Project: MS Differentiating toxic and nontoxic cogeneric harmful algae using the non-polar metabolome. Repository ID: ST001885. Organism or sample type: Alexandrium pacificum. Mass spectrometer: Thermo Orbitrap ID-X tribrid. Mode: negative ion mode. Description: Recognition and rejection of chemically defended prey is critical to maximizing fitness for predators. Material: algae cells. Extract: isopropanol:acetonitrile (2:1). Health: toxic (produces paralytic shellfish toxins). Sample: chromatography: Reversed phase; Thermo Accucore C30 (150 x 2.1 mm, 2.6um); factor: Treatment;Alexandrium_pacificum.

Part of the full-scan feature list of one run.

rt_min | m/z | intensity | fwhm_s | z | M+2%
2.15 | 629.427 | 2.0e5 | 19 | - | -
2.15 | 401.270 | 2.0e5 | 3 | - | -
2.15 | 825.537 | 2.0e5 | 13 | - | -
2.15 | 470.394 | 1.9e5 | 8 | - | -
2.15 | 879.584 | 1.8e5 | 3 | - | -
2.15 | 285.244 | 1.8e5 | 10 | - | -
2.15 | 779.495 | 1.7e5 | 10 | - | -
2.15 | 783.490 | 1.7e5 | 12 | - | -
2.15 | 591.426 | 1.7e5 | 8 | - | -
2.15 | 657.494 | 1.5e5 | 13 | - | -
2.15 | 853.568 | 1.5e5 | 15 | - | -
2.16 | 527.397 | 8.0e5 | 13 | - | -
2.16 | 565.410 | 7.9e5 | 8 | 1 | -
2.16 | 669.458 | 6.0e5 | 11 | 1 | -
2.16 | 641.463 | 5.2e5 | 20 | - | -
2.16 | 681.458 | 5.1e5 | 8 | - | -
2.16 | 713.484 | 3.3e5 | 7 | - | -
2.16 | 729.404 | 2.9e5 | 4 | - | -
2.16 | 705.404 | 2.8e5 | 6 | - | -
2.16 | 594.445 | 2.4e5 | 12 | - | -
2.16 | 741.516 | 2.3e5 | 10 | - | -
2.16 | 727.389 | 1.9e5 | 4 | - | -
2.16 | 825.574 | 1.9e5 | 5 | - | -
2.16 | 384.275 | 1.7e5 | 2 | - | -
2.17 | 679.479 | 5.3e5 | 15 | 1 | -
2.17 | 475.268 | 5.3e5 | 4 | - | -
2.17 | 501.267 | 3.8e5 | 5 | - | -
2.17 | 173.435 | 3.6e5 | 8 | - | -
2.17 | 769.511 | 3.1e5 | 9 | - | -
2.17 | 748.368 | 2.4e5 | 2 | - | -
2.17 | 809.542 | 2.2e5 | 9 | - | -
2.17 | 740.504 | 2.0e5 | 19 | - | -
2.17 | 622.440 | 2.0e5 | 7 | - | -
2.17 | 779.532 | 2.0e5 | 17 | - | -
2.17 | 677.463 | 1.9e5 | 15 | - | -
2.18 | 755.420 | 6.8e5 | 4 | 1 | -
2.18 | 355.321 | 4.0e5 | 5 | - | -
2.18 | 759.445 | 3.4e5 | 3 | - | -
2.18 | 684.513 | 1.4e5 | 4 | - | -
2.19 | 439.274 | 6.2e5 | 4 | - | -
2.19 | 499.401 | 6.1e5 | 12 | 1 | -
2.19 | 367.264 | 4.4e5 | 3 | - | -
2.19 | 497.295 | 3.2e5 | 3 | - | -
2.19 | 797.542 | 2.7e5 | 7 | - | -
2.19 | 529.412 | 2.4e5 | 12 | - | -
2.19 | 449.268 | 2.4e5 | 6 | - | -
2.19 | 721.490 | 2.3e5 | 9 | - | -
2.19 | 562.323 | 2.0e5 | 3 | - | -
2.19 | 966.541 | 1.7e5 | 4 | - | -
2.20 | 989.512 | 5.3e5 | 4 | 1 | -
2.20 | 879.478 | 4.7e5 | 5 | 1 | -
2.20 | 961.517 | 3.2e5 | 5 | - | -
2.20 | 413.339 | 2.4e5 | 5 | - | -
2.20 | 1726.068 | 2.3e5 | 4 | 1 | -
2.20 | 583.315 | 2.3e5 | 3 | - | -
2.20 | 847.452 | 2.0e5 | 4 | - | -
2.20 | 503.315 | 1.6e5 | 3 | - | -
2.20 | 401.143 | 3.0e5 | 3 | - | -
2.20 | 369.207 | 2.9e5 | 3 | - | -
2.20 | 755.426 | 2.7e5 | 3 | - | -
2.20 | 777.456 | 1.7e5 | 4 | - | -
2.20 | 697.396 | 1.4e5 | 6 | - | -
2.20 | 777.552 | 1.2e5 | 8 | - | -
2.21 | 172.830 | 7.0e5 | 6 | - | -
2.21 | 301.217 | 5.1e5 | 3 | - | -
2.21 | 703.338 | 3.6e5 | 4 | - | -
2.21 | 172.832 | 3.3e5 | 6 | - | -
2.21 | 299.099 | 1.8e5 | 10 | - | -
2.21 | 717.423 | 1.2e5 | 4 | - | -
2.22 | 168.836 | 6.9e5 | 9 | - | -
2.22 | 708.387 | 3.4e5 | 6 | 2 | -
2.22 | 767.426 | 2.8e5 | 4 | - | -
2.22 | 560.380 | 2.5e5 | 4 | - | -
2.22 | 1415.785 | 2.4e5 | 3 | 1 | -
2.22 | 1433.814 | 1.8e5 | 2 | - | -
2.22 | 443.302 | 1.5e5 | 6 | - | -
2.23 | 803.426 | 6.2e5 | 3 | 1 | -
2.23 | 748.431 | 5.6e5 | 3 | - | -
2.23 | 703.145 | 4.9e5 | 6 | 1 | 40
2.23 | 365.236 | 4.8e5 | 3 | - | -
2.23 | 708.888 | 4.4e5 | 4 | - | -
2.23 | 853.477 | 4.2e5 | 4 | - | -
2.23 | 404.302 | 4.1e5 | 3 | - | -
2.23 | 552.332 | 4.1e5 | 7 | - | -
2.23 | 881.449 | 4.0e5 | 4 | 1 | -
2.23 | 483.300 | 3.6e5 | 3 | - | -
2.23 | 816.512 | 3.6e5 | 3 | - | -
2.23 | 489.278 | 3.4e5 | 3 | - | -
2.23 | 1711.112 | 3.2e5 | 4 | - | -
2.23 | 563.343 | 2.8e5 | 2 | - | -
2.23 | 427.380 | 2.6e5 | 5 | - | -
2.23 | 383.259 | 2.0e5 | 3 | - | -
2.23 | 839.441 | 1.5e5 | 3 | - | -
2.23 | 711.231 | 1.4e5 | 3 | - | -
2.23 | 520.387 | 1.1e5 | 3 | - | -
2.24 | 658.372 | 5.0e5 | 4 | 1 | -
2.24 | 699.195 | 4.4e5 | 4 | 1 | -
2.24 | 1756.114 | 3.4e5 | 3 | 1 | 61
2.24 | 782.439 | 2.7e5 | 8 | - | -
2.24 | 657.404 | 2.6e5 | 5 | - | -
2.24 | 394.273 | 2.6e5 | 3 | - | -
2.24 | 907.510 | 2.3e5 | 4 | - | -
2.24 | 725.429 | 1.5e5 | 9 | - | -
2.25 | 1710.111 | 1.8e5 | 3 | - | -
2.25 | 587.408 | 1.5e5 | 5 | - | -
2.25 | 567.299 | 1.3e5 | 4 | - | -
2.26 | 926.600 | 4.1e5 | 4 | 1 | -
2.26 | 667.409 | 4.1e5 | 2 | 1 | -
2.26 | 277.218 | 4.1e5 | 4 | - | -
2.26 | 825.444 | 3.3e5 | 4 | 1 | -
2.26 | 511.329 | 3.1e5 | 6 | - | -
2.26 | 503.352 | 2.7e5 | 4 | - | -
2.26 | 482.349 | 2.6e5 | 3 | - | -
2.26 | 641.406 | 2.5e5 | 3 | - | -
2.26 | 685.398 | 2.3e5 | 7 | - | -
2.26 | 447.308 | 1.8e5 | 4 | - | -
2.26 | 1465.970 | 1.7e5 | 7 | - | -
2.26 | 627.356 | 1.5e5 | 6 | - | -
2.26 | 435.348 | 1.4e5 | 6 | - | -
2.27 | 720.490 | 4.2e5 | 4 | - | -
2.27 | 1335.827 | 2.4e5 | 3 | 1 | -
2.27 | 883.579 | 2.3e5 | 4 | - | -
2.27 | 547.332 | 2.1e5 | 2 | - | -
2.27 | 1033.538 | 2.0e5 | 5 | - | -
2.28 | 629.322 | 6.5e5 | 4 | 1 | -
2.28 | 784.522 | 6.5e5 | 4 | 1 | -
2.28 | 544.296 | 5.8e5 | 4 | - | -
2.28 | 723.417 | 2.9e5 | 2 | - | -
2.28 | 498.306 | 2.1e5 | 2 | - | -
2.28 | 882.574 | 2.0e5 | 2 | - | -
2.28 | 564.354 | 1.6e5 | 4 | - | -
2.29 | 667.409 | 5.8e5 | 2 | 2 | -
2.29 | 384.312 | 4.1e5 | 4 | - | -
2.29 | 549.323 | 1.4e5 | 2 | - | -
2.29 | 684.388 | 1.4e5 | 3 | - | -
2.30 | 827.459 | 6.7e5 | 9 | - | -
2.30 | 828.463 | 5.8e5 | 5 | - | -
2.30 | 599.452 | 5.5e5 | 8 | 1 | -
2.30 | 638.472 | 4.1e5 | 12 | - | -
2.30 | 524.360 | 3.4e5 | 6 | - | -
2.30 | 897.534 | 3.3e5 | 3 | - | -
2.30 | 729.491 | 3.2e5 | 4 | - | -
2.30 | 989.548 | 3.1e5 | 5 | 1 | -
2.30 | 769.454 | 3.1e5 | 10 | - | -
2.30 | 409.263 | 3.0e5 | 2 | - | -
2.30 | 672.388 | 2.9e5 | 4 | - | -
2.30 | 625.341 | 2.7e5 | 6 | - | -
2.30 | 873.504 | 2.6e5 | 5 | - | -
2.30 | 655.388 | 2.3e5 | 5 | - | -
2.30 | 766.556 | 1.7e5 | 6 | - | -
2.30 | 569.348 | 1.6e5 | 3 | - | -
2.30 | 550.421 | 1.6e5 | 3 | - | -
2.30 | 1025.489 | 1.6e5 | 6 | - | -
2.30 | 325.275 | 1.6e5 | 2 | - | -
2.30 | 701.427 | 1.6e5 | 8 | - | -
2.31 | 829.475 | 7.2e5 | 6 | 1 | -
2.31 | 1017.543 | 5.0e5 | 5 | 1 | -
2.31 | 540.436 | 4.8e5 | 6 | - | -
2.31 | 693.495 | 4.2e5 | 9 | - | -
2.31 | 593.346 | 4.2e5 | 3 | - | -
2.31 | 447.297 | 4.0e5 | 4 | - | -
2.31 | 471.333 | 3.4e5 | 4 | - | -
2.31 | 624.456 | 3.3e5 | 6 | - | -
2.31 | 482.430 | 1.7e5 | 5 | - | -
2.31 | 719.510 | 1.3e5 | 3 | - | -
2.31 | 449.364 | 7.3e5 | 4 | 1 | -
2.31 | 555.426 | 6.8e5 | 8 | 1 | -
2.31 | 437.258 | 5.7e5 | 3 | - | -
2.31 | 425.306 | 4.8e5 | 3 | - | -
2.31 | 711.505 | 4.5e5 | 8 | - | -
2.31 | 723.505 | 3.9e5 | 23 | 1 | -
2.31 | 888.487 | 3.3e5 | 3 | - | -
2.31 | 377.282 | 2.6e5 | 3 | - | -
2.31 | 717.424 | 2.3e5 | 3 | - | -
2.31 | 517.368 | 2.1e5 | 2 | - | -
2.31 | 509.362 | 2.0e5 | 3 | - | -
2.31 | 789.493 | 1.9e5 | 3 | - | -
2.31 | 712.545 | 1.8e5 | 5 | - | -
2.31 | 531.383 | 1.8e5 | 7 | - | -
2.31 | 373.296 | 1.6e5 | 5 | - | -
2.31 | 791.397 | 1.6e5 | 4 | - | -
2.31 | 643.479 | 1.6e5 | 7 | - | -
2.31 | 691.479 | 1.6e5 | 7 | - | -
2.31 | 684.477 | 1.5e5 | 9 | - | -
2.32 | 861.468 | 7.7e5 | 4 | 1 | -
2.32 | 643.421 | 4.6e5 | 4 | - | -
2.32 | 733.392 | 2.9e5 | 3 | - | -
2.32 | 819.469 | 2.6e5 | 9 | - | -
2.32 | 719.438 | 1.8e5 | 9 | - | -
2.32 | 385.296 | 1.7e5 | 7 | - | -
2.32 | 727.537 | 1.6e5 | 9 | - | -
2.33 | 962.932 | 6.9e5 | 3 | - | -
2.33 | 757.435 | 6.7e5 | 4 | 1 | -
2.33 | 781.435 | 5.0e5 | 4 | - | -
2.33 | 877.499 | 4.8e5 | 3 | 1 | -
2.33 | 619.361 | 4.5e5 | 3 | - | -
2.33 | 767.532 | 3.8e5 | 8 | - | -
2.33 | 231.932 | 3.6e5 | 5 | - | -
2.33 | 887.483 | 3.2e5 | 7 | - | -
2.33 | 421.309 | 2.7e5 | 4 | - | -
